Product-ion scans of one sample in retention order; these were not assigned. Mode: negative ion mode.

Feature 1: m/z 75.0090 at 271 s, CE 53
-----
75.0089[1.00]
55.4891[0.35]
50.6709[0.31]
52.5911[0.30]
53.3719[0.27]
-----

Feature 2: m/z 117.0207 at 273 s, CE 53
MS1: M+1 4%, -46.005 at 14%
-----
73.0297[1.00]
99.9270[0.36]
77.0750[0.14]
87.0460[0.14]
72.9750[0.14]
-----

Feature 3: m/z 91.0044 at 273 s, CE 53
-----
86.0770[1.00]
57.6055[0.95]
56.9406[0.92]
60.4940[0.90]
53.2652[0.83]
55.1542[0.79]
-----

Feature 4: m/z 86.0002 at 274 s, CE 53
-----
86.0001[1.00]
81.0565[0.28]
78.5838[0.26]
52.6857[0.24]
63.2371[0.24]
77.6996[0.23]
68.4582[0.23]
83.3677[0.22]
-----

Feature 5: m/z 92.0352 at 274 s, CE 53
-----
92.0355[1.00]
70.7226[0.19]
81.5919[0.19]
62.8413[0.18]
81.3258[0.18]
76.8439[0.17]
54.5228[0.16]
51.3690[0.15]
-----

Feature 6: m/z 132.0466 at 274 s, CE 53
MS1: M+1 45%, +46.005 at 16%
-----
132.0468[1.00]
63.5872[0.37]
106.4499[0.31]
-----

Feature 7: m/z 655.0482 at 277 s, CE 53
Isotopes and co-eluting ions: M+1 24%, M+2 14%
-----
79.9578[1.00]
212.0032[0.58]
511.5459[0.43]
226.0417[0.35]
100.9890[0.34]
130.8616[0.32]
-----

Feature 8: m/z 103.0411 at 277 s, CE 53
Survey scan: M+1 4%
-----
103.0413[1.00]
91.9732[0.89]
57.0344[0.87]
59.0137[0.63]
73.0301[0.42]
91.9783[0.28]
-----

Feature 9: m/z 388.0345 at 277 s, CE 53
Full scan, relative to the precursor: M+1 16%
-----
79.9579[1.00]
145.4771[0.75]
98.2028[0.65]
72.5932[0.63]
88.9632[0.62]
104.4006[0.61]
59.8380[0.60]
56.1419[0.58]
-----

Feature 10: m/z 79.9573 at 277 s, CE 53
-----
79.9577[1.00]
62.5205[0.05]
62.4788[0.04]
77.5061[0.04]
-----

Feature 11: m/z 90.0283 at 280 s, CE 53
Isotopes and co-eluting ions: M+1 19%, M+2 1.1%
-----
90.0285[1.00]
79.6176[0.05]
84.8230[0.03]
-----

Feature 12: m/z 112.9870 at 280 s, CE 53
-----
68.9958[1.00]
69.0344[0.12]
64.9477[0.06]
51.7307[0.06]
67.3800[0.06]
-----

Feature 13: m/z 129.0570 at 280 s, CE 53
-----
91.9765[1.00]
91.9714[0.67]
96.7441[0.48]
102.5609[0.45]
80.4599[0.42]
57.3539[0.41]
-----

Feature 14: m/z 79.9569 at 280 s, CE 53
-----
79.9577[1.00]
60.1090[0.03]
72.2011[0.03]
61.2735[0.03]
51.0201[0.03]
65.0153[0.03]
63.5979[0.02]
-----

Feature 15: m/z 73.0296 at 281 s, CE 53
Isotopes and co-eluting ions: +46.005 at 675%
-----
73.0298[1.00]
59.8105[0.14]
-----

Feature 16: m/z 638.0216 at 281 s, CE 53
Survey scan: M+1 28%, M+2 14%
-----
453.1085[1.00]
355.1445[0.96]
244.8568[0.94]
79.9576[0.91]
228.8209[0.89]
-----

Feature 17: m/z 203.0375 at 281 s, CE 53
-----
115.0221[1.00]
203.0379[0.92]
170.2039[0.29]
102.8877[0.24]
-----

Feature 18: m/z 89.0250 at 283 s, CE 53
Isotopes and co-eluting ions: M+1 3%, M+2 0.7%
-----
89.0251[1.00]
71.0140[0.03]
87.0094[0.02]
-----

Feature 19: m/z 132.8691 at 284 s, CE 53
-----
132.8688[1.00]
110.7382[0.21]
64.9234[0.18]
126.2819[0.15]
85.5481[0.15]
99.5219[0.15]
51.1153[0.14]
51.7721[0.11]
-----

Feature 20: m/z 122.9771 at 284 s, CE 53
-----
79.9578[1.00]
122.9772[0.21]
94.9818[0.21]
91.9721[0.15]
55.9173[0.05]
-----

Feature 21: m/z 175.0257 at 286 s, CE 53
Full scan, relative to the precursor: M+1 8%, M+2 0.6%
-----
87.0093[1.00]
69.0346[0.15]
148.2620[0.10]
158.0086[0.09]
64.8126[0.09]
168.2603[0.08]
64.5019[0.08]
68.1214[0.08]
60.2505[0.08]
96.8282[0.08]
53.2165[0.08]
102.2199[0.08]
61.4296[0.07]
64.8219[0.07]
-----

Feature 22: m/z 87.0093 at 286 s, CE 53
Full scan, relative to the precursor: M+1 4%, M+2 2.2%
-----
87.0095[1.00]
74.9019[0.17]
72.8876[0.16]
68.4179[0.16]
51.0930[0.15]
-----

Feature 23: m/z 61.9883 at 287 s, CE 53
-----
61.9883[1.00]
-----

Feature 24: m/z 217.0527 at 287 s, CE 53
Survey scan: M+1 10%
-----
93.0354[1.00]
115.0226[0.67]
217.0518[0.27]
137.0253[0.20]
148.1017[0.13]
-----

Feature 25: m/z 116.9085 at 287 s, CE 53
-----
73.0298[1.00]
99.9268[0.62]
64.2027[0.22]
67.1581[0.20]
54.1492[0.19]
-----

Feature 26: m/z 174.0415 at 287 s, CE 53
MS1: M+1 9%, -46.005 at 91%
-----
88.0412[1.00]
58.0297[0.46]
174.0418[0.37]
136.0909[0.30]
106.9390[0.28]
-----

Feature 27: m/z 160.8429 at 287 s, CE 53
-----
91.9729[1.00]
147.2746[0.50]
145.7218[0.49]
138.8000[0.48]
91.9776[0.48]
60.2782[0.47]
68.1834[0.45]
56.1817[0.43]
-----

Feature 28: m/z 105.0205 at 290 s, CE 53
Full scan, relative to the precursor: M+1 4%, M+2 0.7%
-----
105.0205[1.00]
72.9932[0.39]
75.0090[0.29]
59.0137[0.16]
98.8937[0.02]
-----

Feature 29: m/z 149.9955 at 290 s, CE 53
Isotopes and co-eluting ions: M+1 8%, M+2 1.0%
-----
149.9961[1.00]
106.0061[0.83]
91.9769[0.72]
136.0629[0.43]
-----

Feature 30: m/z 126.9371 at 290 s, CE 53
-----
82.9466[1.00]
70.9983[0.71]
57.9443[0.69]
-----

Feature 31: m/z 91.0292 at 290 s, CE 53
-----
91.0295[1.00]
70.9530[0.37]
55.6784[0.33]
70.7456[0.33]
54.9123[0.32]
83.4969[0.31]
66.6575[0.30]
-----

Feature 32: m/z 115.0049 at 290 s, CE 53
-----
112.0785[1.00]
91.9735[0.94]
81.7228[0.91]
74.2833[0.90]
85.8656[0.83]
-----

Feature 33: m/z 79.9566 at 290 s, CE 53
-----
79.9577[1.00]
58.8680[0.09]
60.1383[0.09]
62.5194[0.08]
52.3212[0.07]
67.0939[0.07]
-----

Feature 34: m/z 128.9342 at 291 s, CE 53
-----
91.9742[1.00]
84.9434[0.48]
85.0303[0.39]
114.0725[0.31]
-----

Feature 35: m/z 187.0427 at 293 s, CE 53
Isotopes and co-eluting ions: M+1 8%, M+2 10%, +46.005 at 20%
-----
115.0222[1.00]
187.0430[0.93]
131.1176[0.14]
142.9203[0.13]
110.9282[0.12]
-----

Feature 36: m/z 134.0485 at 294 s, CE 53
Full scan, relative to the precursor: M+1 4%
-----
134.0485[1.00]
91.9741[0.38]
107.0377[0.31]
65.0145[0.10]
62.0042[0.10]
-----

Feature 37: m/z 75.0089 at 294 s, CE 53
-----
75.0090[1.00]
54.7417[0.28]
63.4507[0.28]
62.9563[0.28]
63.4266[0.26]
65.2660[0.26]
53.1566[0.25]
-----

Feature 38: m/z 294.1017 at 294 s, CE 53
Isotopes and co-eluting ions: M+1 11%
-----
79.9577[1.00]
294.1015[0.50]
91.9735[0.17]
80.9656[0.15]
128.0730[0.13]
70.9751[0.12]
-----

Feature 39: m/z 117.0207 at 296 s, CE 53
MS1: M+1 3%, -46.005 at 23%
-----
99.9270[1.00]
73.0295[0.80]
71.0503[0.46]
55.0689[0.32]
-----

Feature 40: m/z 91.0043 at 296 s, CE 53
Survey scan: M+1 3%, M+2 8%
-----
65.6106[1.00]
67.3505[0.85]
50.3848[0.75]
-----

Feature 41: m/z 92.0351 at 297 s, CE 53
-----
92.0352[1.00]
70.3053[0.14]
-----

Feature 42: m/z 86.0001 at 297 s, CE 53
-----
86.0001[1.00]
62.6355[0.20]
82.9268[0.18]
54.4836[0.16]
-----

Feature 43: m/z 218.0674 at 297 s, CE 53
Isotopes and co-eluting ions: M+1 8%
-----
218.0691[1.00]
142.3681[0.80]
89.0250[0.78]
167.4802[0.78]
116.7170[0.75]
56.3680[0.68]
91.4509[0.65]
136.6611[0.64]
67.2735[0.60]
68.7563[0.59]
-----

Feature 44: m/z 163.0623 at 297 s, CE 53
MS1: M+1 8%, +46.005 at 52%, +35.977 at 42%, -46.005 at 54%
-----
163.0633[1.00]
99.8958[0.74]
115.9655[0.64]
64.9072[0.63]
-----

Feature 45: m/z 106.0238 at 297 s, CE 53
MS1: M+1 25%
-----
106.0239[1.00]
101.3131[0.39]
51.4675[0.33]
-----

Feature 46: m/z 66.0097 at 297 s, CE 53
-----
66.0098[1.00]
61.5341[0.06]
-----

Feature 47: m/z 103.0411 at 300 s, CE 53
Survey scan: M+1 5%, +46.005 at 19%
-----
103.0412[1.00]
59.0136[0.92]
57.0343[0.85]
73.0297[0.39]
91.9745[0.30]
99.8720[0.28]
-----

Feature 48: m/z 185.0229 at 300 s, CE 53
-----
107.6554[1.00]
53.1742[0.94]
-----

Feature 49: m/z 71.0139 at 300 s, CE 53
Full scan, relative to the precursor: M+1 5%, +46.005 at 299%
-----
71.0140[1.00]
67.3416[0.50]
-----

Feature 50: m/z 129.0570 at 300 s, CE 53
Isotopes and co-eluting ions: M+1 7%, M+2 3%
-----
88.0409[1.00]
91.9766[0.57]
126.4275[0.56]
78.6713[0.55]
60.0828[0.54]
88.6173[0.51]
52.8694[0.47]
59.8675[0.46]
76.6593[0.46]
-----

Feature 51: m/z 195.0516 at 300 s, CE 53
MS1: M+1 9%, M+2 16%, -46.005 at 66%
-----
181.7561[1.00]
145.0483[0.98]
85.9179[0.95]
106.2441[0.90]
179.3994[0.84]
75.2065[0.83]
111.8277[0.76]
183.8120[0.76]
126.4473[0.73]
109.6199[0.72]
57.3881[0.71]
-----

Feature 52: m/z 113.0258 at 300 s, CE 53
-----
68.9957[1.00]
69.0346[0.18]
70.2303[0.13]
66.5668[0.13]
79.8019[0.13]
83.9832[0.13]
-----

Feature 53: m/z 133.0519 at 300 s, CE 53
-----
133.0514[1.00]
75.0089[0.82]
91.0479[0.67]
-----

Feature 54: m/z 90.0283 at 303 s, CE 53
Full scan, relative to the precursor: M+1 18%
-----
90.0285[1.00]
70.5026[0.05]
53.1737[0.04]
54.5187[0.04]
82.6132[0.04]
72.0171[0.04]
50.6692[0.03]
56.2495[0.03]
-----

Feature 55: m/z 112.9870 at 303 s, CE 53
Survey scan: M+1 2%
-----
68.9959[1.00]
69.0347[0.16]
64.0178[0.10]
89.8971[0.10]
55.9891[0.08]
-----

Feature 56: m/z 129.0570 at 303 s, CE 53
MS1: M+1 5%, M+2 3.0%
-----
91.9756[1.00]
129.0574[0.81]
85.0303[0.73]
84.1097[0.64]
119.1013[0.62]
-----

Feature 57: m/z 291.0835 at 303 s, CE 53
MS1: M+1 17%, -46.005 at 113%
-----
91.9748[1.00]
85.4258[0.73]
57.3892[0.71]
53.0479[0.68]
-----

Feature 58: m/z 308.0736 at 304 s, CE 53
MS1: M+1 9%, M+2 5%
-----
61.9883[1.00]
161.3032[0.60]
146.3713[0.59]
82.4027[0.59]
87.5500[0.59]
141.8248[0.57]
84.5267[0.54]
56.0966[0.54]
71.1018[0.53]
60.5384[0.53]
68.5104[0.53]
57.6349[0.48]
-----

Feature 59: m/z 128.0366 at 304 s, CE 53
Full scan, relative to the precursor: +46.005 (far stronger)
-----
128.0367[1.00]
126.1274[0.41]
90.5085[0.40]
96.5174[0.40]
54.1043[0.38]
56.7090[0.36]
53.6489[0.34]
57.8154[0.34]
55.2897[0.33]
53.9069[0.32]
-----

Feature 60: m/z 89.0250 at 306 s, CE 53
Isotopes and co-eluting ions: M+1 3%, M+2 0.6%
-----
89.0250[1.00]
71.0139[0.03]
87.0094[0.02]
-----

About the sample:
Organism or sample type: Rattus norvegicus
Mass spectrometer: Thermo Q Exactive Orbitrap
Run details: dose: 15 mg/kg/day; treatment: fluoxetine; material: serum; time: 3 weeks treatment; health: control (group housed); chromatography: HILIC; SeQuant ZIC-HILIC (150 x 2.1mm,5um)
Data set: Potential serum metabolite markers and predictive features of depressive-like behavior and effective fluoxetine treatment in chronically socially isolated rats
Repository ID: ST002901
